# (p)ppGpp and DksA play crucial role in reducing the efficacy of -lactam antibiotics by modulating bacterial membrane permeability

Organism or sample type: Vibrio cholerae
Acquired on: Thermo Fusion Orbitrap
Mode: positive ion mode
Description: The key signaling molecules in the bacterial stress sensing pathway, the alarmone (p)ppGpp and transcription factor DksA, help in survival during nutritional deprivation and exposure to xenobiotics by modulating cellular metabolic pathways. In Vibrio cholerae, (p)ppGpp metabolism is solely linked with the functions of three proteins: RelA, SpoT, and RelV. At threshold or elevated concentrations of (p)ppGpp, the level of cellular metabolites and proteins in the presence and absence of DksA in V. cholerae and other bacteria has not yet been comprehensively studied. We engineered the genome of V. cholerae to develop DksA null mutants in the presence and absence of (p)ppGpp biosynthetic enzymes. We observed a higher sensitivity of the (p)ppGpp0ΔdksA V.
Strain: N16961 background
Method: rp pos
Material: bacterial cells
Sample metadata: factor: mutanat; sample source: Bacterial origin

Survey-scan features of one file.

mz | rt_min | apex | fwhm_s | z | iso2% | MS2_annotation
255.1722 | 0.63 | 8.6e4 | 7 | - | - |
313.2141 | 0.63 | 4.8e4 | 7 | - | - |
80.9480 | 0.66 | 1.4e6 | 7 | - | - |
142.9481 | 0.66 | 1.6e5 | 7 | - | - |
175.1189 | 0.66 | 6.1e4 | 7 | - | - |
150.1124 | 0.69 | 1.5e5 | 5 | - | - |
283.0189 | 0.69 | 6.7e4 | 11 | - | - |
148.0605 | 0.72 | 7.4e6 | 5 | 1 | - | C5H9NO4 [M+H]+
170.0425 | 0.72 | 9.5e5 | 5 | - | - |
130.0500 | 0.72 | 8.3e5 | 5 | - | - |
98.9843 | 0.72 | 3.5e5 | 9 | - | - |
247.0577 | 0.72 | 1.8e5 | 5 | - | - |
399.1445 | 0.72 | 1.8e5 | 7 | - | - | S-adenosyl-L-methionine, C15H22N6O5S [M+H]+
102.0551 | 0.72 | 1.7e5 | 5 | - | - |
216.0631 | 0.72 | 1.5e5 | 7 | - | - |
84.0445 | 0.72 | 1.4e5 | 5 | - | - |
203.0525 | 0.72 | 1.3e5 | 5 | - | - |
147.0764 | 0.72 | 6.2e4 | 5 | - | - |
118.0863 | 0.72 | 5.9e4 | 5 | - | - |
253.0083 | 0.72 | 5.4e4 | 7 | - | - |
391.1825 | 0.78 | 3.1e5 | 5 | - | - | C15H27N4O8+
244.0792 | 0.78 | 1.6e5 | 7 | - | - | C8H15NNaO6+
490.1768 | 0.78 | 1.5e5 | 7 | - | - |
630.0710 | 0.78 | 1.2e5 | 12 | 1 | - |
292.1140 | 0.78 | 1.1e5 | 5 | - | - |
173.0421 | 0.78 | 9.8e4 | 7 | - | - |
369.1505 | 0.78 | 7.2e4 | 7 | - | - |
257.0745 | 0.78 | 5.5e4 | 5 | - | - |
465.1693 | 0.78 | 5.3e4 | 7 | - | - |
115.0369 | 0.78 | 5.2e4 | 5 | - | - |
116.0708 | 0.81 | 6.9e5 | 7 | - | - |
235.0926 | 0.81 | 4.4e5 | 7 | - | - |
608.0891 | 0.81 | 3.8e5 | 9 | 1 | - |
427.0954 | 0.81 | 2.7e5 | 7 | - | - |
204.0867 | 0.81 | 1.6e5 | 11 | - | - |
325.1130 | 0.81 | 1.4e5 | 7 | - | - |
222.0973 | 0.81 | 1.3e5 | 7 | - | - |
161.0921 | 0.81 | 1.0e5 | 5 | - | - |
315.5880 | 0.81 | 8.7e4 | 5 | - | - |
226.1551 | 0.81 | 7.4e4 | 5 | - | - |
586.1956 | 0.81 | 4.8e4 | 7 | - | - |
365.1057 | 0.84 | 1.0e6 | 7 | 1 | 2 |
324.0594 | 0.84 | 8.5e5 | 7 | - | - |
560.0792 | 0.84 | 7.1e5 | 7 | - | - | C15H24N5O14P2+
131.1180 | 0.84 | 2.7e5 | 9 | - | - | N-acetylputrescine, C6H14N2O [M+H]+
360.1501 | 0.84 | 1.7e5 | 7 | 1 | - |
620.1003 | 0.84 | 1.3e5 | 7 | - | - |
381.0795 | 0.84 | 1.0e5 | 7 | 1 | - |
249.1082 | 0.84 | 9.9e4 | 5 | 1 | - |
428.0369 | 0.84 | 9.9e4 | 7 | - | - |
527.1585 | 0.84 | 7.7e4 | 7 | - | - |
347.0252 | 0.84 | 7.2e4 | 7 | - | - |
582.0611 | 0.84 | 5.7e4 | 11 | 1 | - |
245.1132 | 0.84 | 5.0e4 | 7 | - | - |
157.0108 | 0.93 | 2.8e5 | 11 | 1 | - |
218.9813 | 0.96 | 4.4e4 | 11 | - | - |
189.0734 | 0.99 | 1.7e5 | 12 | 1 | - |
101.0034 | 1.05 | 5.0e5 | 11 | 1 | 6 |
157.0352 | 1.05 | 2.2e5 | 9 | - | - | C4H13O2S2+
79.0214 | 1.08 | 3.3e6 | 9 | 1 | 4 |
231.6134 | 1.08 | 2.4e5 | 9 | 2 | - |
462.2195 | 1.08 | 1.7e5 | 7 | 1 | - |
277.1030 | 1.08 | 1.1e5 | 11 | 1 | - |
179.0171 | 1.08 | 6.0e4 | 9 | - | - | C4H12NaO2S2+
247.1288 | 1.11 | 4.4e4 | 11 | - | - |
118.0864 | 1.14 | 8.2e5 | 9 | 1 | - |
152.0568 | 1.16 | 1.3e6 | 9 | 1 | - |
174.0387 | 1.16 | 2.0e5 | 9 | 1 | - |
72.0809 | 1.16 | 1.9e5 | 9 | - | - |
325.0881 | 1.16 | 1.8e5 | 9 | - | - |
303.1061 | 1.16 | 1.7e5 | 7 | - | - | C10H11N10O2+
349.0544 | 1.16 | 1.5e5 | 25 | 1 | - |
370.0524 | 1.16 | 7.2e4 | 21 | - | - |
499.1198 | 1.16 | 4.9e4 | 12 | - | - |
348.0706 | 1.19 | 1.8e6 | 18 | 1 | 1 |
396.1128 | 1.19 | 7.2e4 | 5 | - | - |
364.0654 | 1.22 | 6.0e5 | 11 | 1 | 2 |
113.0347 | 1.22 | 4.9e5 | 9 | 1 | - |
245.0632 | 1.25 | 1.7e5 | 9 | - | - |
249.1081 | 1.28 | 1.1e5 | 16 | 1 | - |
231.0976 | 1.28 | 5.7e4 | 16 | - | - |
308.0912 | 1.31 | 4.9e5 | 14 | 1 | 5 |
124.0394 | 1.37 | 5.2e6 | 9 | 1 | - | C6H6NO2+
150.0585 | 1.40 | 5.3e5 | 9 | 1 | - | Methionine, C5H11NO2S [M+H]+
123.0555 | 1.40 | 4.7e5 | 7 | 1 | - | Nicotinamide, C6H6N2O [M+H]+
139.0503 | 1.43 | 1.3e5 | 14 | 1 | 3 | C6H7N2O2+
133.0319 | 1.43 | 7.4e4 | 9 | - | - | C5H9O2S+
245.0632 | 1.58 | 7.9e4 | 9 | - | - |
215.0162 | 1.58 | 6.4e4 | 11 | - | - |
445.1203 | 1.61 | 8.4e5 | 436 | - | - |
295.0664 | 1.67 | 5.0e5 | 11 | 1 | - |
273.0844 | 1.67 | 4.1e5 | 9 | 1 | - | C10H9N8O2+
175.0017 | 1.67 | 4.6e4 | 11 | - | - |
137.0459 | 1.70 | 2.6e6 | 11 | 1 | - |
159.0278 | 1.70 | 3.0e5 | 14 | 1 | - |
371.1015 | 1.84 | 1.1e6 | 216 | - | - |
372.1000 | 1.84 | 2.5e5 | 195 | - | - |
130.0500 | 1.84 | 1.3e5 | 12 | 1 | - |
148.9758 | 1.84 | 4.5e4 | 57 | - | - |
245.1132 | 1.93 | 6.7e4 | 16 | 1 | - | C10H17N2O5+
248.0318 | 1.96 | 1.2e5 | 9 | 1 | - | Pyridoxal 5'-phosphate, C8H10NO6P [M+H]+
462.1467 | 1.96 | 4.8e4 | 426 | - | - |
148.9758 | 2.02 | 4.9e4 | 74 | - | - |
332.0755 | 2.05 | 9.2e4 | 18 | 1 | - |
153.1275 | 2.11 | 4.7e5 | 339 | - | - |
73.0650 | 2.11 | 8.8e4 | 266 | 1 | - |
275.0075 | 2.17 | 6.6e4 | 9 | - | - |
141.0158 | 2.17 | 4.4e4 | 5 | - | - |
71.0857 | 2.17 | 4.4e4 | 275 | - | - |
101.0235 | 2.20 | 7.1e4 | 9 | - | - |
206.0482 | 2.23 | 1.1e5 | 12 | 1 | 5 | C7H12NO4S+
221.1537 | 2.32 | 4.3e5 | 216 | - | - | C14H21O2+
223.0637 | 2.32 | 2.1e5 | 191 | - | - |
102.9704 | 2.35 | 8.0e4 | 170 | - | - |
245.0769 | 2.43 | 3.0e5 | 12 | 1 | 1 |
267.0588 | 2.43 | 2.8e5 | 12 | 1 | - |
329.0293 | 2.43 | 5.4e4 | 14 | 1 | - |
113.0347 | 2.46 | 2.7e5 | 14 | 1 | 3 |
389.1119 | 2.58 | 7.9e4 | 191 | 1 | - |
373.0982 | 2.64 | 1.9e5 | 216 | - | - |
165.0910 | 2.67 | 4.4e4 | 58 | - | - |
182.0814 | 2.70 | 7.9e5 | 11 | 1 | - | Tyrosine, C9H11NO3 [M+H]+
165.0547 | 2.70 | 7.9e4 | 11 | 1 | - | C9H9O3+
136.0758 | 2.70 | 4.7e4 | 11 | 1 | - | C8H10NO+
132.1021 | 2.79 | 8.7e5 | 11 | 1 | - |
86.0966 | 2.79 | 2.0e5 | 9 | 1 | - |
176.0376 | 2.85 | 8.2e4 | 11 | - | - | C6H10NO3S+
446.1191 | 2.88 | 2.4e5 | 436 | - | - |
259.0925 | 3.00 | 7.0e4 | 14 | 1 | - |
132.1020 | 3.05 | 2.1e6 | 9 | 1 | 1 |
86.0966 | 3.05 | 3.8e5 | 9 | 1 | - |
307.0834 | 3.14 | 3.9e5 | 21 | 2 | - |
613.1595 | 3.14 | 7.7e4 | 21 | 1 | - |
85.1013 | 3.20 | 6.4e4 | 211 | - | - |
101.0598 | 3.20 | 4.5e4 | 333 | - | - |
447.1166 | 3.23 | 1.8e5 | 424 | 1 | - |
234.2428 | 3.32 | 5.3e4 | 165 | - | - | C13H32NO2+
284.0990 | 3.44 | 2.9e5 | 9 | 1 | - | Guanosine, C10H13N5O5 [M+H]+
152.0568 | 3.44 | 2.9e5 | 9 | 1 | - | C5H6N5O+
148.9758 | 3.53 | 5.0e4 | 73 | - | - |
239.1982 | 3.62 | 4.0e5 | 129 | 1 | - |
268.1042 | 3.67 | 7.7e5 | 7 | 1 | - |
314.0918 | 3.67 | 5.8e4 | 7 | - | - |
380.1123 | 3.73 | 1.0e5 | 7 | 1 | - |
169.0472 | 3.73 | 6.5e4 | 7 | - | - |
239.1617 | 3.79 | 4.7e4 | 129 | - | - |
261.1445 | 3.82 | 1.2e5 | 5 | 1 | - |
526.6411 | 3.82 | 7.4e4 | 7 | 2 | - |
194.1176 | 3.85 | 1.1e5 | 30 | 1 | - |
284.0991 | 3.88 | 1.4e7 | 7 | 1 | 1 | C10H14N5O5+
137.0459 | 3.88 | 5.5e6 | 7 | 1 | - |
269.0882 | 3.88 | 5.5e6 | 9 | 1 | 1 |
537.1692 | 3.88 | 3.9e6 | 7 | 1 | - |
552.1800 | 3.88 | 3.6e6 | 5 | 1 | 4 |
567.1906 | 3.88 | 7.2e5 | 5 | 1 | - |
285.0960 | 3.88 | 2.2e5 | 7 | - | - |
270.0855 | 3.88 | 8.2e4 | 7 | - | - |
430.1569 | 3.88 | 5.9e4 | 7 | 1 | - |
153.0537 | 3.88 | 4.7e4 | 5 | - | - |
152.0568 | 3.91 | 2.3e6 | 7 | 1 | - |
291.0700 | 3.94 | 3.9e5 | 12 | - | - |
247.1289 | 3.94 | 3.6e5 | 7 | - | - | Val-Glu, C10H18N2O5 [M+H]+
375.1147 | 4.03 | 3.3e5 | 5 | 1 | - |
880.1898 | 4.03 | 1.2e5 | 16 | 1 | 9 |
666.2829 | 4.03 | 7.9e4 | 7 | - | - | C26H44N5O15+
268.1040 | 4.06 | 2.3e5 | 7 | - | - | 2'-Deoxyguanosine, C10H13N5O4 [M+H]+
137.0459 | 4.09 | 3.1e5 | 7 | - | - |
275.0751 | 4.09 | 1.6e5 | 5 | - | - |
263.0697 | 4.21 | 2.8e5 | 7 | - | - | C9H15N2O5S+
495.6573 | 4.21 | 1.9e5 | 5 | 2 | - |
290.1711 | 4.21 | 6.7e4 | 9 | - | - |
464.0815 | 4.21 | 6.0e4 | 9 | - | - | 2-[[9-[(2S,3S,4R,5R)-3,4-dihydroxy-5-(phosphonooxymethyl)oxolan-2-yl]purin-6-yl]amino]butanedioic acid, C14H18N5O11P [M+H]+
356.1201 | 4.24 | 9.0e4 | 27 | 1 | - | C13H18N5O7+
285.0830 | 4.29 | 3.4e5 | 5 | - | - |
590.6704 | 4.29 | 8.5e4 | 7 | 2 | - |
808.3571 | 4.32 | 2.0e5 | 7 | - | - |
597.6783 | 4.35 | 1.2e6 | 7 | 2 | - |
608.6694 | 4.35 | 3.1e5 | 7 | 2 | - |
404.6824 | 4.35 | 1.7e5 | 7 | - | - |
619.6605 | 4.35 | 1.1e5 | 7 | 2 | - |
616.6518 | 4.35 | 8.2e4 | 7 | 2 | - |
624.6370 | 4.35 | 7.7e4 | 7 | 2 | - |
609.6574 | 4.35 | 7.0e4 | 7 | 2 | - |
624.1338 | 4.35 | 5.6e4 | 5 | 1 | - |
630.6517 | 4.35 | 4.7e4 | 9 | - | - |
573.1906 | 4.38 | 2.1e6 | 5 | 1 | - | C22H34N2NaO14+
551.2084 | 4.38 | 3.9e5 | 5 | - | - | C22H35N2O14+
314.0637 | 4.38 | 7.6e4 | 7 | - | - |
321.1657 | 4.38 | 6.4e4 | 7 | - | - | C13H25N2O7+
276.1080 | 4.41 | 2.0e6 | 7 | 1 | - | C11H18NO7+
298.0899 | 4.41 | 1.1e6 | 7 | 1 | - | C11H17NNaO7+
737.3200 | 4.41 | 1.1e5 | 7 | - | - |
437.1768 | 4.41 | 8.7e4 | 7 | - | - |
360.0603 | 4.41 | 5.9e4 | 7 | - | - |
186.0761 | 4.41 | 5.6e4 | 7 | - | - |
374.6304 | 4.47 | 6.3e4 | 7 | - | - |
166.0863 | 4.53 | 4.1e6 | 7 | 1 | - | Phenylalanine, C9H11NO2 [M+H]+
120.0810 | 4.53 | 6.1e5 | 7 | 1 | - | C8H10N+
479.1873 | 4.53 | 1.4e5 | 5 | - | - |
501.1692 | 4.53 | 8.4e4 | 5 | - | - |
381.6382 | 4.56 | 9.7e4 | 7 | 2 | - |
298.1146 | 4.56 | 8.2e4 | 7 | - | - |
808.3570 | 4.59 | 4.1e5 | 7 | 1 | 9 |
404.6823 | 4.59 | 3.2e5 | 7 | 2 | - |
288.1918 | 4.59 | 1.6e5 | 5 | 1 | - | C13H26N3O4+
367.6408 | 4.59 | 8.8e4 | 7 | 2 | - |
395.6770 | 4.59 | 5.8e4 | 7 | - | - |
830.3393 | 4.59 | 5.6e4 | 5 | - | - |
525.1829 | 4.62 | 2.7e5 | 7 | 1 | - |
463.2400 | 4.62 | 7.5e4 | 7 | - | - |
547.1648 | 4.62 | 6.7e4 | 7 | - | - |
318.2024 | 4.65 | 6.5e4 | 7 | - | - | C14H28N3O5+
648.2723 | 4.74 | 3.0e5 | 5 | 1 | - |
219.1339 | 4.74 | 9.9e4 | 7 | - | - |
267.0475 | 4.74 | 7.0e4 | 5 | - | - |
233.1496 | 4.77 | 5.9e4 | 5 | - | - |
261.1445 | 4.80 | 2.3e5 | 9 | 1 | - | C11H21N2O5+
255.0588 | 4.86 | 2.2e5 | 20 | 1 | - | C8H12N2NaO6+
260.1605 | 4.86 | 1.2e5 | 7 | - | - | C11H22N3O4+
233.0768 | 4.86 | 9.0e4 | 20 | 1 | - | C8H13N2O6+
250.1034 | 4.86 | 4.6e4 | 20 | - | - |
215.0662 | 4.86 | 4.4e4 | 18 | - | - |
302.1962 | 4.89 | 3.5e5 | 5 | - | - |
220.1180 | 4.92 | 1.0e5 | 5 | - | - | C9H18NO5+
346.1974 | 4.92 | 4.6e4 | 7 | - | - |
209.0421 | 4.94 | 1.3e5 | 5 | - | - |
497.1159 | 4.94 | 8.3e4 | 5 | - | - |
229.1547 | 4.94 | 6.7e4 | 7 | - | - |
233.1496 | 5.00 | 3.1e5 | 5 | - | - |
243.1829 | 5.00 | 1.4e5 | 5 | 2 | - |
318.1660 | 5.03 | 5.2e4 | 7 | - | - |
261.1445 | 5.06 | 7.5e4 | 7 | - | - |
332.1817 | 5.06 | 6.0e4 | 7 | - | - |
403.1276 | 5.06 | 4.4e4 | 280 | - | - |
326.1097 | 5.09 | 2.6e6 | 7 | 1 | 1 |
348.0915 | 5.09 | 3.6e5 | 7 | 1 | - |
152.0567 | 5.09 | 1.0e5 | 7 | - | - |
360.2130 | 5.09 | 7.4e4 | 5 | - | - | C16H30N3O6+
364.0654 | 5.09 | 5.0e4 | 7 | - | - |
163.9767 | 5.15 | 1.3e5 | 282 | 1 | - |
719.3094 | 5.18 | 5.9e5 | 5 | 1 | 7 |
311.0987 | 5.18 | 5.3e5 | 7 | - | - | C12H15N4O6+
534.2772 | 5.18 | 1.0e5 | 7 | - | - | C22H40N5O10+
741.2918 | 5.18 | 6.6e4 | 5 | 1 | - |
137.0459 | 5.18 | 4.9e4 | 5 | - | - |
231.1703 | 5.21 | 1.2e5 | 7 | - | - |
332.2180 | 5.24 | 4.9e4 | 7 | - | - |
730.2428 | 5.27 | 4.8e5 | 7 | 1 | 8 |
365.6251 | 5.27 | 3.4e5 | 7 | 2 | - |
229.1547 | 5.27 | 2.3e5 | 7 | 1 | - |
752.2253 | 5.27 | 7.3e4 | 7 | 1 | - |
376.6161 | 5.27 | 6.5e4 | 5 | 2 | - |
302.2075 | 5.30 | 1.3e5 | 7 | 1 | - |
298.0971 | 5.48 | 1.4e6 | 7 | 1 | - | 5'-methylthioadenosine, C11H15N5O3S [M+H]+
293.1910 | 5.48 | 6.6e4 | 5 | - | - |
231.1704 | 5.51 | 1.2e5 | 7 | - | - | C11H23N2O3+
549.0782 | 5.51 | 1.1e5 | 7 | 2 | - |
205.0973 | 5.54 | 5.1e5 | 7 | 1 | - | Tryptophan, C11H12N2O2 [M+H]+
728.2271 | 5.54 | 2.6e5 | 7 | 1 | - |
188.0706 | 5.54 | 1.7e5 | 7 | - | - |
473.2539 | 5.54 | 1.6e5 | 5 | 2 | - |
364.6173 | 5.54 | 1.1e5 | 7 | 2 | - |
750.2097 | 5.54 | 4.6e4 | 9 | - | - |
296.1355 | 5.60 | 1.2e6 | 5 | 1 | - |
350.5090 | 5.63 | 4.7e4 | 7 | - | - |
81.0700 | 5.66 | 1.6e5 | 523 | - | - |
137.1327 | 5.69 | 5.8e5 | 523 | 1 | - |
174.0220 | 5.69 | 5.0e4 | 12 | - | - | C6H8NO3S+
396.5440 | 5.72 | 8.8e4 | 9 | - | - |
162.9914 | 5.72 | 4.4e4 | 11 | - | - |
371.2167 | 5.83 | 1.9e5 | 7 | 3 | - |
125.0390 | 5.83 | 6.2e4 | 247 | - | - |
300.1918 | 5.83 | 5.9e4 | 9 | - | - | C14H26N3O4+
231.1704 | 5.86 | 5.1e5 | 5 | 1 | - | C11H23N2O3+
314.2074 | 5.86 | 4.7e4 | 7 | - | - | C15H28N3O4+
102.0915 | 5.86 | 4.4e4 | 50 | - | - |
121.0860 | 5.92 | 4.9e4 | 89 | - | - |
185.0808 | 5.98 | 5.6e4 | 11 | - | - | C9H13O4+
316.2231 | 6.07 | 1.6e5 | 5 | 1 | - | C15H30N3O4+
185.0808 | 6.07 | 7.9e4 | 7 | 1 | - | C9H13O4+
207.0628 | 6.07 | 6.6e4 | 16 | - | - | C9H12NaO4+
346.1974 | 6.10 | 1.8e5 | 7 | 1 | - |
149.0026 | 6.13 | 1.4e5 | 284 | - | - |
316.2232 | 6.25 | 7.2e4 | 7 | - | - | C15H30N3O4+
162.9914 | 6.28 | 4.5e4 | 20 | - | - |
116.9860 | 6.31 | 2.5e5 | 138 | - | - |
245.1860 | 6.37 | 5.9e4 | 5 | - | - |
447.2094 | 6.40 | 5.5e4 | 7 | - | - |
344.2280 | 6.57 | 4.5e4 | 7 | - | - |
457.1120 | 6.60 | 1.8e5 | 7 | - | - | C17H22N4O9P+
162.9914 | 6.60 | 4.5e4 | 21 | - | - |
334.1761 | 6.66 | 5.1e4 | 7 | - | - |
332.2181 | 6.72 | 5.0e4 | 7 | - | - |
245.1861 | 6.75 | 6.5e5 | 7 | 1 | - |
392.2180 | 6.84 | 1.4e5 | 7 | 1 | - |
346.1973 | 6.90 | 4.4e4 | 12 | - | - |
359.2290 | 6.99 | 5.7e4 | 7 | - | - | C16H31N4O5+
393.2094 | 6.99 | 4.5e4 | 5 | - | - |
388.2542 | 6.99 | 4.5e4 | 7 | - | - |
238.0993 | 7.02 | 4.7e4 | 7 | - | - |
245.1860 | 7.05 | 5.0e4 | 7 | - | - | C12H25N2O3+
162.9914 | 7.11 | 4.6e4 | 20 | - | - |
377.1457 | 7.13 | 1.7e5 | 5 | - | - | Riboflavin, C17H20N4O6 [M+H]+
399.1277 | 7.13 | 5.0e4 | 5 | - | - |
332.2181 | 7.16 | 8.1e4 | 11 | - | - |
428.7608 | 7.16 | 5.8e4 | 5 | 2 | - |
360.2130 | 7.19 | 1.6e5 | 9 | 1 | - | C16H30N3O6+
443.7661 | 7.22 | 1.9e5 | 5 | 2 | - |
437.2359 | 7.28 | 4.8e4 | 7 | - | - |
279.1704 | 7.28 | 4.4e4 | 9 | - | - |
374.2287 | 7.31 | 6.2e4 | 7 | - | - |
330.2388 | 7.43 | 8.2e4 | 9 | 1 | - |
162.9914 | 7.43 | 4.4e4 | 32 | - | - |
239.0890 | 7.46 | 1.9e5 | 5 | - | - |
217.1071 | 7.46 | 1.1e5 | 9 | - | - |
714.8576 | 7.46 | 6.3e4 | 5 | 2 | - |
241.0684 | 7.58 | 9.6e5 | 7 | 1 | - |
236.1129 | 7.58 | 3.9e5 | 7 | - | - |
159.0653 | 7.58 | 3.2e5 | 7 | - | - | C7H11O4+
342.2388 | 7.61 | 6.0e4 | 9 | 1 | - | diprotin A, C17H31N3O4 [M+H]+
525.2883 | 7.64 | 4.8e4 | 7 | - | - |
87.0806 | 7.67 | 1.1e5 | 138 | - | - |
182.1903 | 7.67 | 7.1e4 | 7 | - | - |
520.3330 | 7.67 | 4.4e4 | 7 | - | - |
111.1169 | 7.70 | 9.0e4 | 567 | 1 | - | C8H15+
262.0744 | 7.70 | 5.8e4 | 7 | - | - | C10H16NO5S+
344.2545 | 7.73 | 5.3e4 | 9 | - | - |
360.2130 | 7.76 | 6.8e4 | 7 | - | - |
111.0806 | 7.81 | 1.5e5 | 16 | 1 | - | C7H11O+
162.9914 | 7.84 | 4.9e4 | 98 | - | - |
199.0941 | 7.87 | 1.6e5 | 11 | 1 | - |
344.2544 | 7.90 | 6.4e4 | 7 | - | - |
175.0358 | 7.90 | 5.8e4 | 18 | - | - | C6H11N2S2+
163.9767 | 7.99 | 7.2e4 | 83 | - | - |
347.2041 | 8.05 | 9.1e4 | 11 | 1 | - |
487.2188 | 8.08 | 4.0e5 | 7 | 1 | - | C24H31N4O7+
299.1490 | 8.11 | 8.0e4 | 7 | - | - | C15H23O6+
218.2116 | 8.14 | 1.8e6 | 7 | - | - |
321.1309 | 8.14 | 3.8e5 | 7 | 1 | - |
167.1043 | 8.14 | 5.1e4 | 7 | - | - |
262.2377 | 8.20 | 2.4e5 | 7 | - | - |
142.1227 | 8.20 | 8.0e4 | 18 | 1 | - | C8H16NO+
174.1852 | 8.23 | 5.8e4 | 5 | - | - |
185.1149 | 8.26 | 1.3e6 | 9 | 1 | - |
163.1330 | 8.26 | 5.7e5 | 9 | 1 | - |
304.2483 | 8.26 | 1.4e5 | 18 | 1 | 4 | C16H34NO4+
107.0704 | 8.26 | 9.8e4 | 9 | - | - |
89.0598 | 8.26 | 5.6e4 | 9 | - | - |
223.1304 | 8.29 | 1.0e5 | 9 | 1 | - |
223.0940 | 8.32 | 5.1e4 | 11 | - | - |
301.1687 | 8.32 | 4.7e4 | 291 | - | - |
211.0941 | 8.35 | 1.5e5 | 7 | - | - |
103.0755 | 8.38 | 9.4e4 | 110 | 1 | - |
171.1492 | 8.38 | 4.5e4 | 20 | - | - |
217.0472 | 8.44 | 9.7e4 | 7 | - | - |
306.2639 | 8.44 | 8.7e4 | 14 | 1 | - |
163.0390 | 8.44 | 5.5e4 | 7 | - | - |
197.0784 | 8.47 | 9.6e4 | 9 | - | - |
150.9689 | 8.49 | 1.1e5 | 158 | - | - |
118.9791 | 8.49 | 8.5e4 | 147 | - | - |
163.0754 | 8.49 | 6.6e4 | 7 | - | - |
185.0573 | 8.49 | 5.4e4 | 7 | - | - |
239.1983 | 8.52 | 7.6e5 | 291 | 1 | - |
83.0857 | 8.52 | 6.3e4 | 46 | - | - |
405.2460 | 8.55 | 6.9e4 | 9 | 1 | - |
114.0915 | 8.64 | 4.5e5 | 440 | 1 | - | C6H12NO+
132.9583 | 8.67 | 2.6e5 | 145 | - | - |
139.0754 | 8.67 | 5.4e4 | 16 | - | - |
213.1098 | 8.70 | 8.3e6 | 7 | 1 | - |
191.1279 | 8.70 | 3.3e6 | 7 | 1 | 1 | C9H19O4+
73.0286 | 8.70 | 6.9e5 | 7 | 1 | - |
208.1544 | 8.70 | 5.7e5 | 7 | 1 | - | C9H22NO4+
139.1118 | 8.70 | 3.3e5 | 564 | - | - | Isophorone, C9H14O [M+H]+
423.2354 | 8.70 | 3.0e5 | 5 | - | - |
275.0802 | 8.70 | 1.8e5 | 7 | - | - |
135.0653 | 8.70 | 1.8e5 | 7 | - | - |
291.0526 | 8.70 | 1.3e5 | 7 | - | - |
229.0837 | 8.70 | 1.1e5 | 7 | - | - |
259.1027 | 8.70 | 5.5e4 | 7 | - | - |
145.1224 | 8.70 | 4.5e4 | 5 | - | - |
211.1330 | 8.73 | 1.8e6 | 7 | 1 | - | C12H19O3+
233.1150 | 8.73 | 1.2e6 | 7 | 1 | - |
271.0941 | 8.76 | 1.8e5 | 7 | - | - |
249.1122 | 8.76 | 1.1e5 | 7 | - | - | C14H17O4+
257.1359 | 8.79 | 1.1e5 | 7 | - | - |
261.1097 | 8.82 | 5.3e4 | 11 | 1 | - |
117.0911 | 8.88 | 1.3e5 | 32 | 1 | - |
237.1097 | 8.88 | 1.1e5 | 7 | - | - |
219.0992 | 8.88 | 4.4e4 | 7 | - | - |
246.2429 | 8.91 | 3.3e6 | 7 | 1 | - | C14H32NO2+
290.2690 | 8.91 | 4.3e5 | 5 | - | - |
304.2483 | 8.91 | 9.1e4 | 9 | - | - | C16H34NO4+
211.1693 | 8.91 | 6.2e4 | 12 | 1 | - |
227.1253 | 8.94 | 1.3e5 | 5 | - | - |
233.1512 | 8.94 | 1.2e5 | 11 | - | - |
193.1587 | 8.97 | 1.5e5 | 9 | - | - |
202.2165 | 8.97 | 1.4e5 | 5 | - | - | C12H28NO+
306.2639 | 8.97 | 6.7e4 | 18 | - | - |
431.1889 | 8.97 | 6.2e4 | 5 | - | - |
136.0734 | 8.97 | 5.9e4 | 271 | - | - |
